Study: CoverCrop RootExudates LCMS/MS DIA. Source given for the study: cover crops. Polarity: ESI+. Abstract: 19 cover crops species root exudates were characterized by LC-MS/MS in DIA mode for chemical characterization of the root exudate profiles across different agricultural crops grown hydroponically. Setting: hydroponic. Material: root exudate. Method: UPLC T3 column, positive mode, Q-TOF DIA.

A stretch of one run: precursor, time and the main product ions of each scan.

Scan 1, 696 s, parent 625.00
        mass    rel. int.
    201.0470         1000
    279.0941          957
    282.2225          618
    525.3499          550
    414.2968          523
    443.3340          468
    457.3502          466
    257.1067          452
    160.0761          431
    301.0754          421

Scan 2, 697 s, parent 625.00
        mass    rel. int.
    414.2966         1000
    282.2223          786
    279.0943          779
    201.0464          730
    257.1078          428
    160.0768          426
    545.2746          375
    457.3505          373
    443.3341          363
    301.0761          355

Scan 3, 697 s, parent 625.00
        mass    rel. int.
    414.2961         1000
    282.2217          678
    279.0939          512
    201.0466          476
    545.2731          342
    160.0759          308
    443.3333          271
    415.3002          250
    257.1066          249
    134.0963          237

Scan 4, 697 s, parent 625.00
        mass    rel. int.
    414.2957         1000
    282.2220          739
    201.0469          429
    279.0940          423
    545.2732          355
    160.0761          268
    443.3341          242
    134.0966          236
    415.2987          229
    301.0765          229

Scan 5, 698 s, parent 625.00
        mass    rel. int.
    282.2220         1000
    414.2964          956
    279.0943          723
    201.0467          648
    545.2730          560
    443.3336          379
    160.0761          369
    301.0764          363
    134.0965          306
    413.3241          306

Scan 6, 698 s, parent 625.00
        mass    rel. int.
    279.0939         1000
    282.2218          993
    201.0469          942
    545.2729          694
    414.2964          685
    160.0762          552
    443.3339          523
    301.0758          494
    457.3505          446
    100.0757          431

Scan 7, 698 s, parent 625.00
        mass    rel. int.
    279.0943         1000
    201.0469          908
    160.0766          542
    282.2218          498
    443.3354          491
    301.0760          463
    545.2736          450
    457.3494          425
    100.0759          377
     98.9622          367

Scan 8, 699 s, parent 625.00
        mass    rel. int.
    201.0475         1000
    279.0942          922
    160.0764          566
    443.3342          462
    457.3501          439
    100.0765          400
    301.0766          371
    563.5024          359
    413.3241          351
     98.9619          350

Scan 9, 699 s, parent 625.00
        mass    rel. int.
    279.0938         1000
    201.0472          944
    160.0760          558
    443.3346          412
    100.0760          391
    457.3497          390
    563.5043          368
    124.0872          337
    301.0749          331
     98.9614          323

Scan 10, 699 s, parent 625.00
        mass    rel. int.
    279.0940         1000
    201.0469          970
    160.0764          577
    443.3348          442
    457.3497          403
    100.0763          387
    563.5047          339
    620.4114          339
     98.9616          331
    301.0749          317

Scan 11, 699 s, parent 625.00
        mass    rel. int.
    279.0938         1000
    201.0468          882
    160.0758          535
    443.3346          365
    563.5046          362
    620.4091          338
    100.0762          337
    457.3503          322
     98.9622          310
    301.0759          294

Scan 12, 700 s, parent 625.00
        mass    rel. int.
    279.0941         1000
    201.0468          999
    160.0760          596
    100.0760          417
    443.3349          405
    620.4095          404
    563.5029          370
    457.3488          361
    290.1909          335
     98.9621          321

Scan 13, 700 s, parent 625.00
        mass    rel. int.
    201.0471         1000
    279.0936          999
    160.0763          538
    100.0763          437
    443.3339          434
    290.1915          423
    620.4094          391
    457.3488          379
    563.5051          375
    598.3958          337

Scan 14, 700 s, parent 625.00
        mass    rel. int.
    279.0941         1000
    201.0468          922
    160.0755          461
    100.0762          410
    443.3357          404
    563.5046          400
    457.3488          382
    620.4082          361
    290.1907          350
    598.3952          320

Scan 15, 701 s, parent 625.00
        mass    rel. int.
    279.0941         1000
    201.0464          891
    160.0763          444
    443.3352          405
    457.3486          335
    563.5034          331
    620.4098          331
    598.3957          313
     98.9618          304
    290.1914          292

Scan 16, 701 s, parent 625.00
        mass    rel. int.
    279.0936         1000
    201.0465          921
    160.0758          426
    443.3336          397
    563.5035          378
    100.0761          366
    598.3965          363
    457.3490          330
    620.4106          313
    413.3234          297

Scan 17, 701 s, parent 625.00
        mass    rel. int.
    279.0935         1000
    201.0461          919
    160.0758          432
    443.3347          381
    598.3946          355
    100.0760          353
    457.3483          338
    563.5037          309
    620.4111          308
     98.9618          301

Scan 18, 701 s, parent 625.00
        mass    rel. int.
    279.0942         1000
    201.0468          937
    160.0758          458
    598.3967          391
    443.3341          365
    100.0761          362
    457.3513          347
    124.0874          328
    563.5043          326
     98.9619          318

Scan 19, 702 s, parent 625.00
        mass    rel. int.
    279.0938         1000
    201.0467          949
    160.0759          489
    100.0763          405
    598.3968          403
    443.3354          387
    457.3498          351
    563.5032          334
    124.0873          324
     98.9618          306

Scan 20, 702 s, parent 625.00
        mass    rel. int.
    201.0468         1000
    279.0936          972
    160.0754          453
    100.0761          397
    443.3351          375
    563.5039          369
    457.3509          360
     98.9620          334
    598.3959          315
    124.0878          308

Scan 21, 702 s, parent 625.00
        mass    rel. int.
    279.0939         1000
    201.0470          923
    160.0762          417
    100.0760          369
    443.3335          363
    457.3495          330
     98.9623          321
    563.5030          316
    124.0876          300
    301.0752          288

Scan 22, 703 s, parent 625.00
        mass    rel. int.
    279.0940         1000
    201.0468          969
    160.0756          407
    563.5043          355
    443.3330          352
    100.0757          350
    598.3969          342
    124.0874          335
     98.9620          328
    301.0757          321

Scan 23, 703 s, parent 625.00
        mass    rel. int.
    279.0942         1000
    201.0472          975
    160.0756          396
    100.0764          357
    563.5040          345
    457.3515          314
    443.3330          312
    301.0760          306
     98.9619          303
    598.3967          290

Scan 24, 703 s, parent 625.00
        mass    rel. int.
    201.0470         1000
    279.0936          992
    160.0758          426
    100.0760          422
    563.5031          364
    443.3337          364
    598.3960          319
    457.3499          319
    301.0750          305
    576.3828          297

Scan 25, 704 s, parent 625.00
        mass    rel. int.
    279.0939         1000
    201.0466          931
    100.0760          356
    160.0757          354
    443.3333          315
    124.0872          313
    563.5039          310
    576.3840          304
    301.0756          295
    457.3506          290

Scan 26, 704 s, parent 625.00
        mass    rel. int.
    279.0941         1000
    201.0472          991
    100.0765          344
    160.0757          325
    443.3347          324
    576.3857          316
    563.5040          312
    301.0766          302
    124.0872          277
    457.3495          255

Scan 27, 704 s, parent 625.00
        mass    rel. int.
    279.0940         1000
    201.0469          939
    100.0762          464
    160.0757          410
    576.3828          375
    457.3511          352
    554.3704          351
    443.3340          345
    563.5027          331
     98.9617          315

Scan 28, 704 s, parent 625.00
        mass    rel. int.
    279.0942         1000
    201.0467          924
    576.3824          384
    160.0759          358
    100.0761          352
    554.3713          335
    563.5032          301
    301.0764          297
    443.3347          276
    457.3505          271

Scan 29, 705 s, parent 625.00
        mass    rel. int.
    279.0937         1000
    201.0470          922
    160.0765          434
    554.3713          423
    576.3836          403
    100.0758          372
    563.5035          347
    443.3350          318
    124.0873          290
    457.3502          274

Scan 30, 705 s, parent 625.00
        mass    rel. int.
    279.0945         1000
    201.0468          927
    554.3710          529
    576.3823          498
    160.0758          481
    100.0759          406
    257.1075          382
    563.5027          373
    124.0871          348
    443.3344          339

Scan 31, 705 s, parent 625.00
        mass    rel. int.
    279.0944         1000
    201.0467          955
    160.0756          552
    554.3704          542
    284.2953          491
    576.3862          435
    257.1072          418
    100.0761          394
    554.8730          348
    443.3340          320

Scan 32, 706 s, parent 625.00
        mass    rel. int.
    284.2955         1000
    201.0471          851
    279.0945          838
    554.3711          628
    257.1078          470
    160.0759          462
    576.3867          365
    100.0764          355
    554.8740          324
    256.1004          308

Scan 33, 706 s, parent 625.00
        mass    rel. int.
    284.2952         1000
    279.0943          478
    201.0467          382
    554.3701          315
    160.0762          251
    554.8723          205
    257.1077          200
    576.3841          184
    285.2982          180
    100.0759          159

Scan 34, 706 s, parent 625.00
        mass    rel. int.
    284.2956         1000
    201.0467          254
    279.0936          247
    554.3710          232
    285.2989          195
    160.0761          141
    554.8725          131
    257.1074          114
    576.3842          105
    563.5034           88

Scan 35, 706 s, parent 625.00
        mass    rel. int.
    284.2956         1000
    279.0949          202
    285.2989          195
    554.3715          193
    201.0471          177
    554.8734          128
    160.0761          103
    100.0761           73
    563.5049           68
    257.1074           67

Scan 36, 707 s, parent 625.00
        mass    rel. int.
    284.2952         1000
    554.3705          201
    285.2985          194
    279.0945          172
    201.0470          159
    554.8727          112
    160.0760           79
    100.0761           68
    563.5043           62
    576.3839           61

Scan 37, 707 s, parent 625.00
        mass    rel. int.
    284.2952         1000
    554.3706          235
    279.0943          204
    285.2988          194
    201.0468          179
    554.8721          144
    160.0757           83
    100.0757           76
    427.2114           68
    576.3854           62

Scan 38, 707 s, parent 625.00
        mass    rel. int.
    284.2954         1000
    554.3712          350
    279.0944          248
    201.0470          227
    554.8727          201
    285.2987          183
    160.0762          104
    100.0760           94
    563.5031           83
    427.2105           77

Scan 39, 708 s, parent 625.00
        mass    rel. int.
    284.2952         1000
    554.3702          611
    279.0943          422
    201.0470          397
    554.8728          389
    285.2987          200
    160.0762          167
    100.0758          161
    563.5049          143
    555.3738          137

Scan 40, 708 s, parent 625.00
        mass    rel. int.
    554.3710         1000
    284.2953          818
    554.8723          619
    201.0467          539
    279.0946          525
    160.0762          214
    427.2116          206
    563.5030          204
    100.0761          203
    555.3748          201

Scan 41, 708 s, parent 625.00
        mass    rel. int.
    554.3708         1000
    554.8734          625
    279.0941          543
    201.0467          521
    284.2953          374
    573.4725          295
    427.2103          217
    555.3748          214
    100.0761          212
    160.0757          206

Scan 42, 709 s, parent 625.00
        mass    rel. int.
    554.3712         1000
    554.8729          547
    279.0941          522
    201.0468          482
    573.4721          480
    555.3740          214
    100.0764          205
    160.0761          192
    563.5049          187
    574.4757          183

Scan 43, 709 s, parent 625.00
        mass    rel. int.
    554.3719         1000
    573.4720          659
    554.8731          610
    201.0472          497
    279.0940          496
    555.3746          212
    574.4750          201
    160.0767          195
    427.2104          184
    100.0759          166

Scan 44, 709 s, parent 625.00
        mass    rel. int.
    554.3712         1000
    573.4725          788
    554.8730          582
    279.0941          474
    201.0470          468
    574.4759          227
    427.2106          199
    555.3744          192
    100.0763          186
    563.5035          176

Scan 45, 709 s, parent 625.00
        mass    rel. int.
    554.3712         1000
    573.4718          643
    554.8729          587
    279.0944          448
    201.0470          427
    574.4752          209
    555.3738          204
    160.0765          174
    100.0763          173
    228.2329          172

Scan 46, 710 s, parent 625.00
        mass    rel. int.
    554.3711         1000
    554.8727          579
    573.4722          463
    279.0944          427
    201.0471          387
    555.3723          207
    100.0763          169
    228.2327          163
    283.2642          163
    427.2108          155

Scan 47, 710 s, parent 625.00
        mass    rel. int.
    554.3710         1000
    554.8729          563
    279.0944          507
    201.0469          433
    573.4723          281
    555.3732          213
    455.3355          177
    100.0766          175
    160.0768          164
    290.1910          164

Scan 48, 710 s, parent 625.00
        mass    rel. int.
    554.3714         1000
    554.8735          585
    279.0944          435
    201.0469          426
    555.3730          232
    290.1914          202
    455.3349          201
    499.3612          178
    160.0764          163
    543.3875          160

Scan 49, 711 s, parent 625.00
        mass    rel. int.
    554.3708         1000
    554.8725          625
    201.0467          446
    279.0942          441
    290.1907          224
    499.3604          207
    555.3720          205
    455.3344          200
    100.0766          183
    543.3865          162

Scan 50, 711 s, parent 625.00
        mass    rel. int.
    554.3711         1000
    554.8724          583
    201.0469          492
    279.0938          482
    555.3723          246
    290.1906          230
    499.3601          183
    100.0759          172
    160.0761          166
    455.3343          166

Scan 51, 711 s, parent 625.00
        mass    rel. int.
    554.3710         1000
    554.8726          606
    279.0939          451
    201.0468          421
    555.3718          227
    290.1916          225
    100.0760          194
    563.5041          154
    443.3347          141
    160.0760          140

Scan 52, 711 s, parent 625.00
        mass    rel. int.
    554.3700         1000
    554.8723          614
    279.0937          507
    201.0469          497
    555.3729          236
    290.1911          223
    100.0766          179
    559.1310          157
    563.5037          153
    160.0764          148

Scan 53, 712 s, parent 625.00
        mass    rel. int.
    554.3705         1000
    554.8724          630
    279.0940          511
    201.0471          489
    559.1320          404
    555.3740          227
    290.1905          214
    560.1315          195
    100.0763          188
    563.5045          169

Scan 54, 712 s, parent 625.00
        mass    rel. int.
    554.3703         1000
    559.1313          961
    554.8723          549
    201.0466          489
    279.0944          486
    560.1323          464
    561.1305          303
    555.3738          241
    290.1915          200
    100.0762          187

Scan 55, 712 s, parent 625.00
        mass    rel. int.
    559.1320         1000
    554.3714          508
    560.1331          473
    561.1307          351
    554.8729          297
    201.0471          271
    279.0946          263
    283.2641          136
    562.1316          116
    100.0767          106

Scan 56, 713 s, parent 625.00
        mass    rel. int.
    559.1324         1000
    560.1332          490
    561.1309          348
    554.3714          280
    554.8740          159
    279.0945          154
    201.0471          150
    283.2643          136
    562.1320          120
    355.0705          100

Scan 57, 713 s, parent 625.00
        mass    rel. int.
    559.1320         1000
    560.1327          489
    561.1307          365
    554.3713          190
    562.1309          129
    283.2637          114
    279.0943          110
    201.0473          110
    355.0707          106
    554.8727          104

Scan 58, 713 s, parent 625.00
        mass    rel. int.
    559.1320         1000
    560.1329          486
    561.1307          354
    554.3710          134
    562.1306          126
    355.0707          106
    267.0001          106
    283.2638           96
    281.0515           94
    201.0472           86

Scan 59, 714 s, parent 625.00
        mass    rel. int.
    559.1318         1000
    560.1328          488
    561.1301          350
    562.1305          117
    554.3705          115
    266.9997          109
    355.0702          103
    281.0521          100
    494.5662           82
    279.0946           81

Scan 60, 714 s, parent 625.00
        mass    rel. int.
    559.1318         1000
    560.1328          497
    561.1307          357
    562.1305          125
    554.3714          110
    267.0004          109
    355.0705          102
    281.0522           97
    279.0945           88
    494.5667           84

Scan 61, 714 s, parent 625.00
        mass    rel. int.
    559.1320         1000
    560.1327          499
    561.1303          355
    562.1305          118
    554.3706          113
    267.0003          107
    355.0705          107
    281.0521          102
    494.5666           93
    279.0943           92

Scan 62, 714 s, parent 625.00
        mass    rel. int.
    559.1322         1000
    560.1331          486
    561.1307          338
    562.1309          123
    554.3709          121
    355.0709          105
    267.0006          102
    279.0943           97
    281.0522           91
    494.5663           88

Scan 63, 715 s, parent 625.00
        mass    rel. int.
    559.1321         1000
    560.1324          473
    561.1305          352
    554.3715          146
    279.0943          144
    201.0471          134
    562.1304          110
    355.0712          100
    266.9998           98
    494.5667           98

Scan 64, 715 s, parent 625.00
        mass    rel. int.
    559.1317         1000
    560.1330          474
    561.1307          365
    201.0469          230
    279.0943          213
    554.3706          198
    523.3612          149
    562.1307          117
    554.8725          115
    355.0711          112

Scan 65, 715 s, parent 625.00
        mass    rel. int.
    559.1314         1000
    560.1328          489
    279.0943          351
    561.1304          336
    201.0470          328
    554.3702          302
    523.3606          184
    554.8722          160
    160.0763          139
    100.0762          130

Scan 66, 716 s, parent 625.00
        mass    rel. int.
    559.1318         1000
    201.0470          671
    279.0939          630
    554.3713          531
    560.1345          509
    561.1304          363
    554.8733          293
    160.0762          262
    523.3612          250
    283.2647          234

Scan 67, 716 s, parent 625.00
        mass    rel. int.
    279.0939         1000
    201.0468          974
    554.3706          803
    559.1324          725
    257.1077          637
    100.0761          517
    256.1001          458
    160.0769          446
    283.2639          437
    554.8735          419

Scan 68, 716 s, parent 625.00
        mass    rel. int.
    257.1074         1000
    279.0940          809
    201.0470          750
    256.1001          707
    554.3705          473
    310.3105          431
    100.0762          373
    160.0764          370
    283.2641          370
    309.2795          256

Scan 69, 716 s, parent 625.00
        mass    rel. int.
    257.1072         1000
    256.0999          717
    279.0944          416
    201.0469          368
    310.3111          340
    554.3708          227
    255.0921          203
    283.2632          201
    100.0763          197
    160.0762          193

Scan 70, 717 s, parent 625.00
        mass    rel. int.
    257.1072         1000
    256.1000          707
    310.3114          249
    201.0473          236
    279.0938          229
    255.0922          218
    258.1106          182
    275.2742          137
     97.1017          134
    135.1169          134

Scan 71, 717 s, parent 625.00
        mass    rel. int.
    257.1072         1000
    256.0999          712
    255.0925          224
    310.3108          215
    279.0944          198
    258.1113          196
    201.0475          190
    601.2006          133
    275.2741          111
    135.1171          111

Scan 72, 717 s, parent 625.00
        mass    rel. int.
    257.1073         1000
    256.0998          695
    255.0923          213
    258.1113          198
    279.0942          176
    310.3111          159
    201.0470          153
    601.2006          124
    603.4442          104
    135.1173           90

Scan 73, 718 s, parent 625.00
        mass    rel. int.
    257.1072         1000
    256.0999          695
    255.0922          218
    258.1112          202
    279.0937          178
    201.0469          170
    603.4448          143
    310.3109          132
    601.2006          130
    559.4176           87

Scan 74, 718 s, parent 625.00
        mass    rel. int.
    257.1072         1000
    256.0998          704
    279.0941          218
    255.0926          208
    201.0470          204
    603.4451          195
    258.1111          189
    559.4181          155
    601.2001          150
    427.3400          127

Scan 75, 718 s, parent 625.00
        mass    rel. int.
    257.1073         1000
    256.0995          699
    279.0943          343
    201.0465          336
    559.4190          326
    603.4447          289
    515.3925          281
    427.3399          280
    471.3652          237
    255.0919          205

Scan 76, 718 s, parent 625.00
        mass    rel. int.
    257.1074         1000
    256.0999          685
    515.3931          651
    559.4186          634
    471.3657          627
    427.3394          625
    279.0941          581
    201.0469          558
    603.4451          472
    383.3135          405

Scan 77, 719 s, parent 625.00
        mass    rel. int.
    471.3654         1000
    427.3396          961
    515.3919          920
    559.4182          751
    279.0938          636
    257.1068          608
    201.0467          592
    383.3132          487
    256.1003          445
    603.4442          393

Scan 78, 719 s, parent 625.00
        mass    rel. int.
    471.3661         1000
    427.3395          999
    515.3920          883
    279.0940          696
    201.0467          606
    559.4189          578
    383.3130          402
    309.2794          400
    257.1081          310
    160.0761          297

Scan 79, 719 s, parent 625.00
        mass    rel. int.
    471.3659         1000
    427.3396          867
    515.3917          729
    279.0940          693
    201.0473          669
    309.2794          460
    160.0760          451
    559.4185          381
    383.3134          300
    256.0992          284

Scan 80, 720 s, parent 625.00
        mass    rel. int.
    471.3657         1000
    427.3398          891
    279.0940          842
    201.0471          767
    160.0759          722
    515.3922          644
    309.2791          578
    257.1070          490
    385.1567          474
    256.0992          471

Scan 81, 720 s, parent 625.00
        mass    rel. int.
    160.0762         1000
    279.0940          825
    201.0473          824
    385.1568          749
    471.3652          730
    256.0998          687
    257.1068          683
    384.1498          655
    427.3395          648
    309.2796          567

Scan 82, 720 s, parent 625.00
        mass    rel. int.
    160.0761         1000
    385.1568          833
    279.0942          745
    201.0471          710
    384.1495          707
    256.0999          702
    257.1072          678
    309.2798          414
    471.3665          410
    427.3391          367

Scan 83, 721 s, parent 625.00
        mass    rel. int.
    160.0760         1000
    385.1562          815
    284.2949          733
    384.1489          695
    256.0995          687
    257.1067          664
    201.0468          662
    279.0939          648
    571.1888          397
    540.1692          361

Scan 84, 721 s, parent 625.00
        mass    rel. int.
    284.2955         1000
    160.0759          612
    385.1565          475
    256.0994          433
    384.1497          425
    257.1070          421
    279.0941          414
    201.0468          401
    571.1897          240
    540.1707          226

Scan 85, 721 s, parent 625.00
        mass    rel. int.
    284.2954         1000
    160.0761          263
    201.0470          254
    279.0941          254
    285.2987          205
    256.0999          188
    257.1071          177
    385.1567          171
    384.1496          162
    571.1884           99

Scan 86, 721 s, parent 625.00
        mass    rel. int.
    284.2955         1000
    285.2989          183
    279.0941          155
    201.0470          149
    160.0761          117
    257.1068          100
    256.1003           93
    385.1561           61
    384.1493           60
    309.2794           57

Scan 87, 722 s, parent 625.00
        mass    rel. int.
    284.2957         1000
    285.2992          202
    279.0942          124
    201.0473          106
    256.1005           70
    257.1070           65
    160.0759           54
    605.4070           48
    375.3238           47
    100.0762           46

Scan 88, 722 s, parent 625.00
        mass    rel. int.
    284.2955         1000
    285.2986          191
    201.0471          110
    279.0939          110
    256.1001           54
    257.1068           52
    375.3240           48
    100.0759           46
    605.4052           43

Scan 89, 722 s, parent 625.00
        mass    rel. int.
    284.2957         1000
    285.2989          188
    279.0945          126
    201.0469          120
    375.3232           54
    256.1001           53
    605.4060           53
    257.1078           52
    100.0764           45
    583.3919           41

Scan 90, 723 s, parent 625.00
        mass    rel. int.
    284.2954         1000
    285.2991          186
    279.0941          168
    201.0466          164
    605.4070           80
    100.0764           69
    583.3913           67
    256.0996           60
    257.1078           60
    375.3248           60

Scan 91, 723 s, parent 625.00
        mass    rel. int.
    284.2955         1000
    201.0472          285
    279.0942          264
    285.2995          193
    583.3903          125
    605.4065          117
    375.3235           96
    100.0761           87
    583.8920           81
    124.0870           80

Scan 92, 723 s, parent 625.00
        mass    rel. int.
    284.2954         1000
    279.0938          466
    201.0467          436
    583.3907          283
    605.4056          234
    375.3233          194
    100.0763          193
    583.8934          180
    285.2988          170
    563.5048          155

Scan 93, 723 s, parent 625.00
        mass    rel. int.
    279.0941         1000
    201.0470          933
    284.2957          865
    583.3913          648
    605.4049          466
    375.3248          388
    583.8923          382
    100.0757          347
    563.5039          316
    124.0870          300

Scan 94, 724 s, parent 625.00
        mass    rel. int.
    201.0469         1000
    279.0941         1000
    583.3916          806
    583.8947          543
    375.3241          466
    100.0763          408
    605.4048          390
    284.2955          366
    124.0870          303
    563.5036          289

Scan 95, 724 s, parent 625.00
        mass    rel. int.
    279.0941         1000
    201.0468          876
    583.3913          841
    583.8937          507
    375.3238          436
    605.4048          395
    100.0763          379
    367.1894          279
    124.0873          278
    443.3346          272

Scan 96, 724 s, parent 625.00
        mass    rel. int.
    201.0468         1000
    279.0937          998
    583.3913          961
    583.8940          672
    375.3234          488
    100.0760          418
    605.4060          404
    367.1891          308
    124.0873          281
    443.3340          265

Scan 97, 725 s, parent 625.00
        mass    rel. int.
    583.3918         1000
    279.0937          878
    201.0469          869
    583.8942          658
    375.3235          421
    605.4052          345
    100.0762          340
    367.1905          321
    124.0872          286
    443.3342          280

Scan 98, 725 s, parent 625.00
        mass    rel. int.
    583.3914         1000
    279.0943          836
    201.0469          816
    583.8930          628
    375.3238          346
    605.4077          316
    367.1898          283
    100.0758          280
    124.0876          246
    443.3336          234

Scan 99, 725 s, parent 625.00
        mass    rel. int.
    583.3912         1000
    279.0938          811
    201.0470          795
    583.8934          593
    367.1895          281
    605.4064          273
    375.3241          261
    100.0764          250
    124.0870          235
    584.3931          225

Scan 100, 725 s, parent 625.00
        mass    rel. int.
    583.3922         1000
    583.8942          665
    279.0947          648
    201.0470          569
    367.1895          278
    100.0765          249
    584.3964          238
    605.4080          214
    375.3239          201
    443.3356          198
